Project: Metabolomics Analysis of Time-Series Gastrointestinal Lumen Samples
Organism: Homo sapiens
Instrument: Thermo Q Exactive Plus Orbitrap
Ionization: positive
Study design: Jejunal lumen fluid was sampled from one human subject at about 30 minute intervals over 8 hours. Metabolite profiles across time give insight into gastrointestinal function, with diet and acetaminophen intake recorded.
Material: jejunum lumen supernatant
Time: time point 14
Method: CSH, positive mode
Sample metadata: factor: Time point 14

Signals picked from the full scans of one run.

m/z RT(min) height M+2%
308.2965 4.53 1.2e5 -
214.1096 4.54 2.5e5 -
736.5360 4.55 2.3e5 -
570.5494 4.55 1.4e5 -
196.1803 4.57 1.7e5 -
731.5965 4.58 8.5e5 12
214.0329 4.58 6.9e5 -
736.5529 4.58 5.3e5 -
758.5340 4.58 4.5e5 -
618.5154 4.58 4.1e5 -
696.5594 4.58 3.6e5 -
632.5313 4.58 3.4e5 -
759.6277 4.58 2.8e5 -
414.3019 4.58 1.9e5 -
826.5220 4.58 1.3e5 -
561.3971 4.59 6.7e5 -
576.4686 4.59 5.2e5 -
521.4044 4.59 1.8e5 -
142.0044 4.62 3.7e5 -
744.5569 4.62 1.8e5 -
158.0200 4.62 1.2e5 -
780.5569 4.63 1.5e5 -
657.5092 4.64 1.5e5 -
131.1629 4.65 6.5e5 -
214.0368 4.65 4.1e5 -
965.6218 4.65 3.1e5 14
214.0644 4.65 1.2e5 -
960.6671 4.65 3.7e5 23
756.5618 4.65 1.8e5 -
125.1079 4.66 3.3e5 -
786.5763 4.66 3.0e5 -
198.1785 4.68 2.1e5 -
214.0364 4.69 5.2e5 -
755.5596 4.69 1.6e5 -
368.3903 4.69 1.3e5 -
214.1467 4.70 6.6e5 -
430.2454 4.70 1.5e5 -
717.5946 4.71 4.6e5 10
135.1021 4.71 7.2e5 -
657.5089 4.73 1.2e5 -
554.5164 4.74 1.6e5 -
512.5059 4.75 7.5e5 -
788.6313 4.75 6.7e5 -
983.7204 4.75 2.6e5 -
960.6655 4.75 2.4e5 -
963.6054 4.75 2.2e5 -
965.6205 4.75 2.0e5 -
810.6125 4.75 1.8e5 -
958.6494 4.75 1.7e5 -
978.7643 4.75 1.6e5 -
336.2522 4.75 1.6e5 -
786.5756 4.75 1.6e5 -
806.5397 4.75 1.3e5 -
812.5910 4.75 1.3e5 -
614.4113 4.75 1.2e5 -
215.1058 4.78 1.2e5 -
198.1967 4.78 1.4e5 -
213.2285 4.79 1.8e5 -
196.1810 4.81 1.9e5 -
415.2741 4.81 2.0e5 -
196.1599 4.81 1.7e5 -
429.2420 4.82 6.0e5 -
756.5573 4.82 5.9e5 12
422.3283 4.82 1.4e5 -
449.3771 4.82 1.4e5 -
803.5468 4.83 1.9e5 -
476.2673 4.83 1.8e5 -
725.5589 4.83 1.6e5 -
884.6106 4.83 1.5e5 -
466.8870 4.85 1.7e5 -
430.9154 4.86 4.5e5 -
178.1234 4.86 1.4e5 -
655.4937 4.87 3.3e5 -
480.3976 4.87 2.7e5 -
436.3292 4.87 1.5e5 -
239.2257 4.87 1.3e5 -
862.6288 4.88 2.0e5 -
385.3806 4.88 1.2e5 -
828.5547 4.89 1.4e5 -
214.0644 4.89 1.3e5 -
782.5731 4.90 3.7e5 10
142.0043 4.91 3.3e5 -
596.5276 4.91 1.9e5 -
554.5168 4.91 1.3e5 -
536.5061 4.91 1.3e5 -
624.5594 4.91 1.2e5 -
399.3637 4.92 7.0e5 7
288.9233 4.92 5.6e5 -
405.3743 4.92 4.9e5 -
236.1686 4.92 3.6e5 -
796.5970 4.92 3.5e5 -
220.9352 4.92 2.7e5 -
294.9401 4.92 2.5e5 -
801.5521 4.92 2.3e5 -
904.5949 4.92 2.3e5 -
627.5376 4.92 2.2e5 -
140.0688 4.92 1.9e5 -
776.5839 4.92 1.5e5 -
755.5590 4.92 1.6e5 -
294.2441 4.92 1.4e5 -
356.9108 4.93 2.9e5 -
414.8701 4.93 1.3e5 -
832.5894 4.94 2.7e5 -
395.3688 4.94 2.3e5 -
225.2101 4.95 2.3e5 -
580.5324 4.95 1.9e5 -
196.1806 4.95 1.6e5 -
359.3285 4.95 1.6e5 -
159.0272 4.95 1.4e5 -
298.2754 4.95 1.3e5 -
625.5546 4.95 1.3e5 -
733.6112 4.95 1.2e5 -
142.0043 4.95 3.5e5 -
772.5963 4.95 1.8e5 -
608.8790 4.95 1.7e5 -
158.0353 4.95 1.2e5 -
214.0748 4.96 5.4e5 -
732.5571 4.96 4.0e5 -
214.1096 4.96 2.5e5 -
362.9278 4.97 4.6e5 -
411.3639 4.97 2.6e5 -
777.5522 4.97 1.8e5 -
196.1810 4.97 1.8e5 -
488.8745 4.97 1.7e5 -
214.1130 4.97 1.6e5 -
214.1452 4.98 5.0e5 -
420.8867 4.98 2.5e5 -
214.0321 4.99 6.3e5 -
472.9040 4.99 2.3e5 -
540.8917 4.99 2.1e5 -
214.1504 5.00 5.5e5 -
214.9577 5.00 1.6e5 -
534.8749 5.00 1.6e5 -
346.8823 5.01 1.4e5 -
252.0468 5.01 1.3e5 -
803.5467 5.01 1.3e5 -
1231.7468 5.01 1.2e5 -
429.2418 5.02 4.6e5 -
535.4378 5.02 2.7e5 -
398.8992 5.02 1.3e5 -
424.8984 5.02 1.9e5 -
580.4965 5.02 1.7e5 -
214.0352 5.03 6.2e5 -
505.4473 5.03 4.6e5 -
218.9207 5.03 2.1e5 -
622.5431 5.03 1.7e5 -
214.0679 5.04 1.8e5 -
214.1164 5.05 1.7e5 -
660.5281 5.05 1.4e5 -
198.1968 5.05 1.5e5 -
510.4902 5.05 1.3e5 -
418.3696 5.06 7.3e5 -
139.1235 5.06 6.6e5 -
705.5938 5.06 3.2e5 -
505.4741 5.06 1.9e5 -
422.3281 5.06 1.4e5 -
463.4278 5.07 5.4e5 -
659.5245 5.07 3.5e5 -
808.5902 5.07 3.5e5 -
494.4132 5.07 2.1e5 -
397.3804 5.07 1.2e5 -
216.9236 5.08 4.8e5 -
198.1776 5.08 3.0e5 -
722.5573 5.08 1.6e5 -
196.1622 5.08 1.5e5 -
297.2633 5.08 1.4e5 -
218.1522 5.08 1.3e5 -
131.1629 5.08 6.5e5 -
415.2742 5.08 2.0e5 -
210.0593 5.08 1.4e5 -
142.0043 5.09 3.6e5 -
449.3393 5.09 2.7e5 -
144.1752 5.09 1.4e5 -
442.4062 5.09 1.2e5 -
657.5092 5.10 4.9e5 -
635.4676 5.10 2.0e5 -
214.1450 5.11 5.1e5 -
939.6052 5.11 1.8e5 -
630.5120 5.11 1.3e5 -
214.1511 5.12 3.9e5 -
804.5537 5.12 2.4e5 -
769.5548 5.12 1.9e5 -
780.5551 5.13 1.6e5 -
736.5665 5.13 1.3e5 -
184.8955 5.14 1.4e5 -
220.0518 5.14 1.3e5 -
179.8967 5.14 1.2e5 -
755.5494 5.15 8.6e5 -
179.4000 5.15 6.9e5 -
875.5509 5.15 6.8e5 -
184.0742 5.15 5.9e5 -
179.6457 5.15 5.2e5 -
1131.8626 5.15 4.9e5 -
214.0307 5.15 4.9e5 -
1434.1795 5.15 3.9e5 42
179.6508 5.15 2.9e5 -
768.5558 5.15 2.7e5 -
805.0565 5.15 2.7e5 -
184.8904 5.15 2.6e5 -
770.5594 5.15 2.6e5 -
876.0528 5.15 2.3e5 -
1524.1483 5.15 2.0e5 -
652.5543 5.15 1.9e5 -
125.0003 5.15 1.9e5 -
934.6499 5.15 1.9e5 -
1161.3444 5.15 1.6e5 -
1165.8567 5.15 1.6e5 -
775.6464 5.15 1.4e5 -
766.5533 5.15 1.4e5 -
838.5464 5.15 1.3e5 -
425.3792 5.15 1.3e5 -
773.5697 5.15 6.8e5 -
841.5575 5.15 2.6e5 -
1126.8468 5.15 2.3e5 -
1456.6605 5.15 2.1e5 -
1128.3502 5.15 1.8e5 -
680.5855 5.15 1.8e5 -
737.0691 5.15 1.5e5 -
837.0456 5.15 1.5e5 -
865.5223 5.15 1.4e5 -
1200.3519 5.15 1.3e5 -
808.0654 5.16 3.7e5 -
797.5339 5.16 3.1e5 62
802.5501 5.16 2.6e5 -
943.5386 5.16 2.1e5 -
623.3890 5.16 1.4e5 -
214.1062 5.18 4.7e5 -
801.5489 5.18 2.1e5 -
151.0971 5.18 2.1e5 -
214.1162 5.18 1.5e5 -
436.3288 5.19 1.9e5 -
214.1440 5.19 3.6e5 -
960.6665 5.20 7.9e5 19
413.3793 5.20 6.7e5 -
131.1629 5.21 6.1e5 -
142.0043 5.21 3.0e5 -
214.0713 5.22 3.1e5 -
198.1961 5.22 1.4e5 -
196.1804 5.23 1.6e5 -
216.0817 5.23 1.2e5 -
694.4991 5.24 5.1e5 16
607.3938 5.24 4.0e5 -
586.4411 5.24 2.8e5 -
629.3755 5.24 1.7e5 -
576.4990 5.24 1.5e5 -
708.5145 5.25 4.9e5 -
652.4521 5.25 4.1e5 -
673.5460 5.25 2.2e5 -
687.5617 5.25 2.1e5 -
631.4983 5.25 1.8e5 -
624.4206 5.25 1.7e5 -
142.0044 5.25 3.7e5 -
509.5060 5.25 1.5e5 -
214.0624 5.26 1.2e5 -
214.1512 5.27 3.4e5 -
258.1509 5.27 1.2e5 -
318.2419 5.28 2.0e5 -
214.0311 5.28 6.3e5 -
239.2256 5.28 1.5e5 -
196.1621 5.28 1.4e5 -
288.9233 5.30 5.6e5 -
398.8992 5.30 1.6e5 -
159.0272 5.30 1.4e5 -
569.3837 5.31 6.3e5 -
592.4603 5.31 3.4e5 -
634.5073 5.31 2.8e5 -
488.8746 5.31 2.1e5 -
648.5224 5.31 2.0e5 -
218.9207 5.31 1.6e5 -
806.5699 5.31 1.2e5 -
547.4018 5.32 5.8e5 -
430.3823 5.32 5.2e5 -
320.2575 5.32 3.0e5 -
436.3293 5.32 1.6e5 -
452.3643 5.32 1.5e5 -
346.8823 5.33 1.4e5 -
294.9401 5.35 2.4e5 -
252.0468 5.35 1.5e5 -
429.2419 5.36 5.6e5 -
198.1966 5.36 1.4e5 -
356.9108 5.37 2.9e5 -
213.2288 5.38 1.6e5 -
534.8747 5.38 1.5e5 -
336.2522 5.38 1.4e5 -
803.5691 5.38 3.4e5 -
472.9040 5.38 2.5e5 -
540.8916 5.38 2.2e5 -
608.8792 5.38 1.9e5 -
217.1056 5.38 1.6e5 -
810.6041 5.38 1.3e5 -
598.8503 5.39 1.2e5 -
214.1096 5.41 2.6e5 -
396.4213 5.41 1.5e5 -
180.1026 5.41 1.2e5 -
611.4672 5.42 5.6e5 -
430.9154 5.42 5.2e5 -
362.9277 5.42 5.0e5 -
214.0344 5.43 6.8e5 -
606.5118 5.43 6.4e5 6
768.5924 5.43 2.4e5 -
604.5321 5.43 1.8e5 -
746.6099 5.43 1.7e5 -
689.4983 5.43 1.5e5 -
719.6035 5.43 1.5e5 -
717.5933 5.44 7.8e5 -
634.5432 5.44 1.9e5 -
684.5431 5.44 1.9e5 -
366.3744 5.44 1.3e5 -
239.2257 5.44 1.3e5 -
135.1021 5.45 6.8e5 -
279.2332 5.45 5.5e5 -
420.8867 5.45 2.9e5 -
466.8869 5.45 1.7e5 -
297.2631 5.45 1.4e5 -
241.1745 5.45 2.2e5 -
424.8983 5.45 1.9e5 -
785.5914 5.45 1.2e5 -
216.9236 5.46 4.6e5 -
766.5838 5.46 4.5e5 -
731.6091 5.46 4.2e5 -
352.8991 5.46 2.9e5 -
158.9647 5.46 2.6e5 -
225.2102 5.46 2.1e5 -
698.5750 5.46 1.5e5 -
582.5477 5.46 1.4e5 -
214.1188 5.46 1.4e5 -
211.1945 5.46 1.3e5 -
142.0043 5.47 3.4e5 -
140.0687 5.47 1.6e5 -
861.6678 5.47 1.3e5 -
676.5542 5.48 3.8e5 -
220.9351 5.48 2.4e5 -
278.8945 5.48 1.7e5 -
237.0772 5.48 1.5e5 -
214.1062 5.49 4.3e5 -
228.1057 5.49 2.7e5 -
449.3393 5.49 2.3e5 -
214.1129 5.49 2.1e5 -
153.1392 5.49 1.9e5 -
520.4382 5.49 1.7e5 -
130.1617 5.50 1.3e5 -
438.3501 5.51 4.2e5 -
803.5686 5.51 3.7e5 -
465.3786 5.51 3.2e5 -
931.4918 5.51 2.4e5 -
422.3283 5.51 1.9e5 -
385.3806 5.51 1.5e5 -
416.3752 5.51 1.4e5 -
853.4747 5.51 1.3e5 -
548.4696 5.51 1.2e5 -
852.6729 5.52 6.1e5 19
863.5039 5.52 4.9e5 -
343.3332 5.52 4.0e5 -
756.5552 5.52 3.2e5 -
341.3177 5.52 2.8e5 -
1181.7780 5.52 2.2e5 -
604.5327 5.52 2.1e5 -
450.3597 5.52 2.0e5 -
494.4133 5.52 1.9e5 -
294.2440 5.52 1.8e5 -
277.2173 5.52 1.8e5 -
606.5115 5.52 1.6e5 -
298.2753 5.52 1.5e5 -
789.5018 5.52 1.3e5 -
383.3646 5.52 1.3e5 -
838.6571 5.53 5.8e5 -
188.0548 5.53 3.6e5 -
224.2016 5.53 2.3e5 -
258.0987 5.53 2.1e5 -
359.3284 5.53 2.0e5 -
214.1164 5.53 1.8e5 -
1568.0391 5.53 1.6e5 -
824.6408 5.53 1.2e5 -
236.1685 5.54 5.9e5 -
659.5399 5.54 5.3e5 -
350.2555 5.54 2.3e5 -
1519.1201 5.54 1.8e5 -
702.6061 5.54 5.6e5 -
214.0713 5.54 3.9e5 -
1546.0564 5.54 2.2e5 -
646.5438 5.54 1.6e5 -
144.8850 5.54 1.4e5 -
1502.0944 5.55 6.0e5 46
716.6217 5.55 5.1e5 -
775.5399 5.55 4.7e5 -
1524.0775 5.55 3.2e5 48
688.5899 5.55 2.2e5 -
144.8815 5.55 2.0e5 -
196.1809 5.55 1.6e5 -
315.2114 5.55 1.6e5 -
576.5372 5.55 1.3e5 -
281.2682 5.55 1.3e5 -
192.1463 5.55 1.2e5 -
520.4743 5.56 7.0e5 -
615.5006 5.56 3.4e5 -
327.2910 5.56 1.7e5 -
562.5216 5.56 1.5e5 -
475.4163 5.57 2.9e5 -
1264.9003 5.57 1.9e5 -
653.4568 5.57 1.7e5 -
